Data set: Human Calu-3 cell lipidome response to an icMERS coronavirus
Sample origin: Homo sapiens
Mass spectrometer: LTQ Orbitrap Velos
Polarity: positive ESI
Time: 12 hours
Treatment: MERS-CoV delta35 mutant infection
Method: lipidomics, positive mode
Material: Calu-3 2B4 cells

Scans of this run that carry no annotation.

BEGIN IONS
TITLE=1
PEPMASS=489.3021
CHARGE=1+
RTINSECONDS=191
375.2394 10
376.2016 70
377.2176 128
431.3199 29
432.3392 322
433.2890 999
454.3305 11
471.3836 47
472.3688 40
480.9300 134
END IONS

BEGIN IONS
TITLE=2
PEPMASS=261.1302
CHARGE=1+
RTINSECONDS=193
155.1036 107
161.0681 159
205.0735 170
215.1493 168
217.2713 146
219.1511 142
225.1724 186
226.1786 108
227.1945 262
229.1230 112
233.0761 249
242.1518 156
243.1388 999
244.1351 215
END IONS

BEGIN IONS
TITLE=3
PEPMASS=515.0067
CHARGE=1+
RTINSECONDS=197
104.9923 313
186.9956 999
268.9990 502
END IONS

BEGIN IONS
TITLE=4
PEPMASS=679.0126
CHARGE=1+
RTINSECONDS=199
104.9923 319
128.9550 12
186.9956 999
268.9990 622
END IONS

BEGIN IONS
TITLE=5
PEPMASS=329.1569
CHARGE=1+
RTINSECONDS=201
98.9840 56
123.0418 180
125.0210 33
137.0576 201
138.0654 53
176.0661 26
181.0837 195
183.0629 195
195.0995 129
197.0787 238
197.1147 36
226.8858 30
255.1206 611
329.1576 999
END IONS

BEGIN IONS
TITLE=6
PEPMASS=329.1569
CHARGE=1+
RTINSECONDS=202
123.0274 138
137.0076 311
181.0517 196
183.0424 183
195.0835 248
197.0612 276
237.0953 56
239.1846 62
251.1093 47
253.0331 86
255.1447 999
269.2469 51
311.3102 51
312.2865 41
END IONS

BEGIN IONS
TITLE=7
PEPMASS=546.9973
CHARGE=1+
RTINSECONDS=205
409.2056 267
462.0071 601
487.2301 360
503.1285 507
511.6060 312
515.3249 513
516.0289 269
516.7025 273
528.6192 468
529.5258 681
530.4996 798
537.2536 256
539.0654 999
540.9943 354
END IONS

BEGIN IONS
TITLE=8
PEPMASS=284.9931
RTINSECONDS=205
123.0416 233
133.0864 291
134.0897 126
137.0572 118
140.1444 163
164.9206 999
181.0828 115
197.0784 432
211.0942 640
219.8213 101
222.9709 146
240.1513 114
252.1584 151
267.2600 199
END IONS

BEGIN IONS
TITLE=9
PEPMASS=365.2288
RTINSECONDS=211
112.0732 244
128.9526 256
134.9970 288
152.8322 238
164.9207 411
172.0010 233
189.8991 216
190.0578 236
203.0522 505
214.2016 285
226.0435 346
284.8715 999
311.1443 277
326.1099 298
END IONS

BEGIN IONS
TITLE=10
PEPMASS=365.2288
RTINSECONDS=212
101.0514 107
185.0188 319
194.0060 98
203.0218 175
209.2440 112
257.1317 93
259.3148 145
269.8947 134
277.0557 85
306.1716 88
320.3406 116
323.2175 205
337.3892 285
347.1778 999
END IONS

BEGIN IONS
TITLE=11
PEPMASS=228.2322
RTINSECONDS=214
88.1132 124
102.0372 111
126.0900 109
127.0867 143
154.1051 112
155.0696 122
169.1654 235
170.0600 95
175.0849 103
181.0188 90
183.0542 145
193.1826 246
210.1642 623
211.2279 999
END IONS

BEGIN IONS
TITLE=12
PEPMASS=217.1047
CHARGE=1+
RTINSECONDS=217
111.0925 64
117.0368 32
120.9433 40
135.1141 31
155.0367 873
171.1667 46
172.0995 33
173.1466 943
175.1181 140
176.0612 176
185.1115 84
186.2033 27
189.1951 112
199.1375 999
END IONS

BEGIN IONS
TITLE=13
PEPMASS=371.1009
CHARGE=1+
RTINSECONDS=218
133.0865 59
171.1502 72
171.1835 53
195.0361 192
211.2281 54
227.0038 50
266.9993 643
281.0512 135
285.0098 999
315.8517 43
319.2640 46
329.8387 261
347.8508 150
355.0697 938
END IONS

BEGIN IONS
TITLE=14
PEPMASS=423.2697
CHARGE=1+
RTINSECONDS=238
210.2081 119
223.1367 173
265.0548 70
283.2324 97
291.3533 102
329.2513 83
335.2036 123
351.2844 65
360.2940 111
363.2827 168
365.3787 543
404.8327 145
405.4879 527
414.7880 999
END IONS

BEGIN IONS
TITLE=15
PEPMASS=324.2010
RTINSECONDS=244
110.0932 426
112.0206 477
128.9542 521
140.1434 999
164.8881 402
249.1850 908
271.1677 581
289.1794 871
306.1992 771
306.2445 782
END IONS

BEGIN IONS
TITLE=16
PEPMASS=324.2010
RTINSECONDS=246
140.1429 138
193.0326 274
209.0039 99
211.1126 102
218.2323 95
249.1479 102
251.1996 293
253.1476 96
265.2116 247
266.1244 195
267.1581 252
289.2444 230
306.2417 999
307.2102 698
END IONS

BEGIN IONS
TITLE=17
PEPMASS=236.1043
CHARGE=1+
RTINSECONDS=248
123.0579 40
138.0657 488
154.1793 50
158.9836 999
176.1511 22
178.0736 31
179.0970 30
190.1413 31
192.1803 25
204.0794 21
208.2001 50
217.1779 27
218.0702 135
219.1312 157
END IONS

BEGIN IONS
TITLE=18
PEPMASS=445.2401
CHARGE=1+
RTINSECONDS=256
136.9495 148
181.0125 357
183.0795 115
195.0410 739
237.1155 154
239.0923 124
253.1205 720
255.1818 108
311.1547 295
313.1697 642
371.2103 999
385.2633 259
427.3744 93
429.1307 246
END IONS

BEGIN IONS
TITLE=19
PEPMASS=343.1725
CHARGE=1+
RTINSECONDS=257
123.0418 234
137.0574 94
138.0651 37
181.0837 243
183.0630 115
195.0994 119
197.0790 34
197.1151 113
211.0944 136
237.1099 33
255.1205 639
255.1569 222
269.1362 169
343.1746 999
END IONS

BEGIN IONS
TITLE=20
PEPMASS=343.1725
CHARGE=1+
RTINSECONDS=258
122.9594 165
136.9852 122
137.9868 30
181.0030 183
183.0672 79
195.0417 250
197.0657 164
211.0405 185
237.1210 41
255.0884 999
269.0856 287
283.1576 52
325.1655 122
326.2600 28
END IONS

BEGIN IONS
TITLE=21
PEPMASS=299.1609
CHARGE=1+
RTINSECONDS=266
103.0748 34
109.1010 40
111.0815 43
113.0599 31
123.0415 117
138.1277 62
143.0108 46
166.1209 29
199.0732 223
211.0945 115
225.1089 52
241.1387 30
255.1334 999
281.1736 39
END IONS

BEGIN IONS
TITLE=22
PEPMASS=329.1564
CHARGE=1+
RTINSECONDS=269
122.9535 117
136.9765 255
137.9796 49
138.9999 79
181.0225 169
183.0134 255
195.0590 194
197.0482 642
211.0793 61
239.0615 51
253.0504 52
255.1183 999
269.1404 185
311.2149 81
END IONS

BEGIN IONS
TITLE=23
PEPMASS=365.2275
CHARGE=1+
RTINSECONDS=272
174.0172 901
219.1361 103
221.0519 110
249.1588 104
265.0599 207
277.2228 199
291.1820 205
293.1576 111
305.1722 262
307.1465 391
319.2446 100
329.2487 110
347.2142 999
348.2632 247
END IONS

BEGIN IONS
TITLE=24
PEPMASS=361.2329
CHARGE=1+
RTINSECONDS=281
174.1679 140
191.2252 136
253.1813 164
269.2478 158
271.2708 250
273.1280 199
287.1820 122
298.2591 93
299.1056 105
300.9709 252
320.0552 102
326.1794 129
343.2560 999
344.3232 245
END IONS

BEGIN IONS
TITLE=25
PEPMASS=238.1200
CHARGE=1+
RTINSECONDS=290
156.1266 999
174.1422 14
178.1674 13
179.0716 13
180.0845 347
203.1728 29
220.1404 113
221.1469 197
END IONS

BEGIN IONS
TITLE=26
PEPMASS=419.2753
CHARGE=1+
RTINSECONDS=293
126.9682 222
275.0650 718
297.1142 240
318.1031 211
320.3103 377
334.3857 355
335.3815 295
343.2585 215
345.2141 146
361.2089 354
376.9864 145
391.3165 145
401.2505 999
402.2731 377
END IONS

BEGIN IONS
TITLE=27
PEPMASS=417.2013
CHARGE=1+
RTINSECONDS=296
195.1136 147
255.1978 84
269.0703 124
313.2075 133
329.2711 451
341.2848 130
343.0651 182
357.2670 227
359.2127 186
372.2021 127
373.2186 84
385.2856 135
399.1506 999
400.1627 324
END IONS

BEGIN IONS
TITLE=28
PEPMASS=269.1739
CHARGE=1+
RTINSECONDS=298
95.0854 96
105.0335 102
109.1011 158
123.1168 160
139.0755 87
153.0913 111
163.1483 173
165.1638 293
195.1002 125
205.1586 114
209.1538 303
233.1537 129
251.1640 153
269.1720 999
END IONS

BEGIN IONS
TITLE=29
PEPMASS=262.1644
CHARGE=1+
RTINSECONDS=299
97.0640 43
110.9849 41
116.0659 37
141.9095 32
149.0598 268
150.0630 105
165.0700 463
169.0049 48
181.0647 54
183.0805 999
193.0759 83
238.7849 38
244.1456 69
245.0350 117
END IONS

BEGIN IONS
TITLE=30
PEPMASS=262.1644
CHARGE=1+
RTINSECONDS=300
149.0295 158
150.0844 129
180.0895 136
185.1046 128
199.1911 105
201.1781 107
203.2470 109
204.1629 146
216.0860 128
220.1668 118
227.0250 369
234.2102 315
244.0845 661
245.0672 999
END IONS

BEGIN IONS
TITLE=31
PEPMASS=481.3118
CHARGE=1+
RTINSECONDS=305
122.9640 77
157.0064 156
181.0634 81
215.1060 122
369.2565 186
371.3531 74
387.1431 313
405.2422 999
421.3684 58
422.5071 60
423.3165 583
463.3575 201
464.3930 75
472.9515 55
END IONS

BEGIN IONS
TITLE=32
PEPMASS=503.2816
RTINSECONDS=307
181.0610 175
195.0209 592
239.0535 191
253.0992 755
255.1020 135
297.1440 105
311.1943 677
313.2354 143
369.3230 437
371.2950 515
383.3525 127
429.2738 999
443.3253 534
485.4581 105
END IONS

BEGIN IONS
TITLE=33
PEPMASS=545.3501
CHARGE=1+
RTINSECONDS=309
237.2651 402
295.2747 616
311.2929 277
355.1391 200
413.3585 280
425.3202 260
427.2460 204
471.3171 518
485.3626 924
487.3102 272
509.3954 254
527.2854 956
528.1994 999
536.3317 402
END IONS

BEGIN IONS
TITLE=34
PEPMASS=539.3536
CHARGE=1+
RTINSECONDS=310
122.9720 209
136.9983 82
157.0158 180
181.0096 430
215.0113 945
409.2676 98
411.3187 147
427.3519 201
445.3590 738
463.3970 999
479.3755 88
481.3487 405
521.3821 150
522.2803 161
END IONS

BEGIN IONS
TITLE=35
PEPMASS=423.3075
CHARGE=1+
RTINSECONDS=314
137.0410 55
213.1556 51
215.0612 93
291.2461 61
311.2751 45
329.2424 94
335.1343 80
347.2281 999
349.2657 68
363.2110 106
365.2066 487
378.2731 200
405.2732 279
406.3642 46
END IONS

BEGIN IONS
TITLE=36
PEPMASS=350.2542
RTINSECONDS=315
194.1046 47
220.2054 103
224.1645 125
234.1564 58
262.1918 51
276.2373 75
289.2631 56
291.2197 78
292.2318 999
294.2978 104
305.3703 120
320.3356 62
332.2604 673
333.4052 305
END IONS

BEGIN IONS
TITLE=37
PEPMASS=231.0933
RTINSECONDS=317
104.9469 121
156.1431 123
157.1676 59
170.1400 50
171.1010 102
173.1679 93
174.9964 643
185.1052 135
187.2195 103
189.1417 215
199.1413 46
203.0544 370
213.1329 541
214.1416 999
END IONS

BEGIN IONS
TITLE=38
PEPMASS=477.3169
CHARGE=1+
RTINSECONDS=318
229.1641 192
251.2093 315
349.2326 276
365.3699 327
367.2360 404
378.1502 266
383.2790 728
401.2649 788
417.2780 278
419.2636 999
459.4053 607
460.3592 665
468.7084 202
477.3195 569
END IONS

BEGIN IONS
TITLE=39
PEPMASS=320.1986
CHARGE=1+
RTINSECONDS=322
123.0383 81
185.0655 71
195.1176 65
227.1031 104
237.1143 186
244.9683 179
246.0745 81
263.1084 68
264.0068 79
285.1211 206
301.3262 66
302.1898 416
303.1358 804
320.1938 999
END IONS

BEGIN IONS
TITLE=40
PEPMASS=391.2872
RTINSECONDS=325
100.1120 737
121.9133 20
149.0234 646
167.0341 85
275.0786 19
277.3462 21
289.2023 231
291.1964 26
292.2022 999
307.2131 457
310.0596 19
333.1714 20
355.8556 20
373.2603 226
END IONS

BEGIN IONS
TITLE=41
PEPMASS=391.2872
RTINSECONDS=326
71.0647 37
113.1358 80
148.9525 296
167.0375 63
261.0097 51
279.1341 208
289.2162 157
292.2227 999
307.2243 80
331.1997 30
333.2352 31
373.2997 467
374.3129 90
391.2901 50
END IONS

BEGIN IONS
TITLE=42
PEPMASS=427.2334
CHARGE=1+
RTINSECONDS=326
123.0417 614
137.0574 306
179.1045 386
181.0836 999
183.0629 523
195.0992 799
197.1149 278
223.0950 363
235.1306 573
237.1098 341
255.1203 582
295.1517 912
295.1882 329
353.1956 702
END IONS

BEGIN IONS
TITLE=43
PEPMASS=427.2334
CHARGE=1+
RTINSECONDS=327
179.0577 221
181.0667 244
195.1352 337
197.1340 211
235.1241 430
253.1595 279
255.0793 452
269.0932 802
293.2268 214
295.1255 914
353.1955 999
367.2616 886
369.3026 217
409.2571 327
END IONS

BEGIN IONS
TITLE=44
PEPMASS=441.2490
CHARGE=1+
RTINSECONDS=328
123.0416 48
137.0576 40
181.0838 85
193.0836 94
195.0995 229
251.1257 212
253.1411 114
309.1675 558
323.1857 50
353.1947 83
363.2127 34
367.2091 453
381.2244 322
441.2457 999
END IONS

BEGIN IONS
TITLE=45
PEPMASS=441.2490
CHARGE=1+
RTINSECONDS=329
193.0700 82
195.0272 200
251.1889 176
253.1030 163
293.2285 82
309.1606 999
323.2442 153
325.2056 117
353.2050 230
363.2128 84
367.2273 630
381.2204 931
383.2657 95
423.4162 246
END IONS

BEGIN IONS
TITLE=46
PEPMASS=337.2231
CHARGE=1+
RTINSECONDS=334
179.1801 41
231.1401 29
249.1487 34
259.1646 29
261.2010 27
263.2244 25
277.1494 110
279.1588 156
291.1711 28
292.2300 999
301.2897 39
305.2940 52
319.2256 436
320.2449 353
END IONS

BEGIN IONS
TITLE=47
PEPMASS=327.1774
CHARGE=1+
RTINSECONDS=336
122.9485 279
136.9156 246
177.0455 507
181.0907 165
195.1339 979
217.1363 122
221.0747 197
235.1332 530
239.1353 277
251.0457 578
253.1141 999
267.1437 478
295.2110 163
309.2134 816
END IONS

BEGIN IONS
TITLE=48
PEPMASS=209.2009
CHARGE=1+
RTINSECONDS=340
113.0326 86
123.0431 290
127.1390 39
133.0161 49
134.9976 138
149.0057 328
151.0682 89
163.1179 132
165.1986 48
167.1656 95
173.2183 43
181.1448 68
191.1042 999
192.0985 52
END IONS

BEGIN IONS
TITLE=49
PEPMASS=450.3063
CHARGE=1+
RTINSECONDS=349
101.9872 57
128.9063 62
151.0793 62
159.8695 60
221.8264 56
292.2017 999
296.8213 60
296.9057 66
308.2144 125
321.3937 72
391.2726 207
392.2767 823
394.0891 96
450.3035 264
END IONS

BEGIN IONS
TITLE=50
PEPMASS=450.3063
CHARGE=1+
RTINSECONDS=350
292.2531 31
369.2092 38
374.2964 49
387.4004 34
390.2333 54
391.3362 102
392.3355 999
394.2262 202
414.4016 28
415.3624 51
431.4686 36
432.2680 173
433.3015 128
438.3803 27
END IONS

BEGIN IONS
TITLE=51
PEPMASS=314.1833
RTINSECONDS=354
128.0679 242
129.0284 176
139.9936 100
185.1749 97
186.1817 324
187.1829 96
198.0887 111
226.0980 143
254.2371 183
259.1357 101
269.1870 95
279.1956 165
296.1825 999
297.2327 609
END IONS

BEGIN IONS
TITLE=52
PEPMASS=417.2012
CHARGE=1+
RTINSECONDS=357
223.1142 168
311.1992 126
341.2844 121
343.2403 146
357.3278 241
359.2220 194
371.3323 143
372.2469 187
381.1060 222
382.4610 136
385.3401 260
398.3409 119
399.3109 999
400.3817 227
END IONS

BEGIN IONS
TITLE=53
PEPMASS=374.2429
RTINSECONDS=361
207.2105 36
263.0970 34
289.2457 70
290.2638 67
291.2633 286
292.2288 59
300.2180 37
311.2569 54
318.2564 71
319.1523 999
329.2831 65
339.3329 38
356.1871 343
357.2778 290
END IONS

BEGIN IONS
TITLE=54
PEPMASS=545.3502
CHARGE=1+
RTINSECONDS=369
195.0901 313
197.0751 251
295.2090 999
353.3121 563
369.2815 374
411.2981 459
413.3188 527
425.3962 405
429.2796 810
471.3879 922
485.2577 827
509.3353 245
527.4820 892
528.3851 346
END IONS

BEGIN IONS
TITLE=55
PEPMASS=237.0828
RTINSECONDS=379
115.0303 187
123.0386 22
161.0916 15
163.0983 41
177.1103 34
179.0969 77
181.1256 22
191.1554 31
193.1454 22
195.0146 408
201.1578 30
218.2565 20
219.1749 999
220.2346 16
END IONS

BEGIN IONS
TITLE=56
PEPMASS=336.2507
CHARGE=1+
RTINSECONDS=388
141.0691 33
163.0378 26
252.1519 352
276.2116 44
277.1169 37
278.1917 91
291.2556 31
292.2485 24
294.2422 37
300.2588 79
304.1991 32
308.3049 132
318.2272 999
319.2299 144
END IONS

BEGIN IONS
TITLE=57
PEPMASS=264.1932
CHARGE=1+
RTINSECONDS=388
149.0600 51
150.0633 44
165.0702 8
183.0804 21
184.0845 6
189.0911 13
190.0957 12
201.1278 13
202.1313 7
222.9772 20
232.1341 12
246.1857 17
247.1699 9
264.1937 999
END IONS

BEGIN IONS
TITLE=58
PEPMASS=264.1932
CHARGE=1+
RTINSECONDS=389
149.0440 321
150.0464 325
166.1219 119
190.0731 211
201.2276 115
204.1611 122
206.2289 179
218.2271 180
229.2606 303
232.1610 155
236.2197 273
245.2050 208
246.1844 973
247.1863 999
END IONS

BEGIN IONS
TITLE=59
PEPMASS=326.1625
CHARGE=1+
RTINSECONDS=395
208.1766 81
219.0338 317
225.1735 85
243.1396 337
267.2485 78
280.3456 72
281.2587 90
290.3123 213
291.2184 107
294.1749 155
298.3466 92
307.2636 221
308.2621 999
309.2623 443
END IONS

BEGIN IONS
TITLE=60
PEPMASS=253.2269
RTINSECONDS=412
113.0519 42
123.0718 60
177.1480 46
179.0819 34
181.1577 34
193.1187 76
195.0821 129
197.1593 86
207.1785 63
211.0864 82
217.1251 229
225.1614 159
235.1580 999
236.1725 67
END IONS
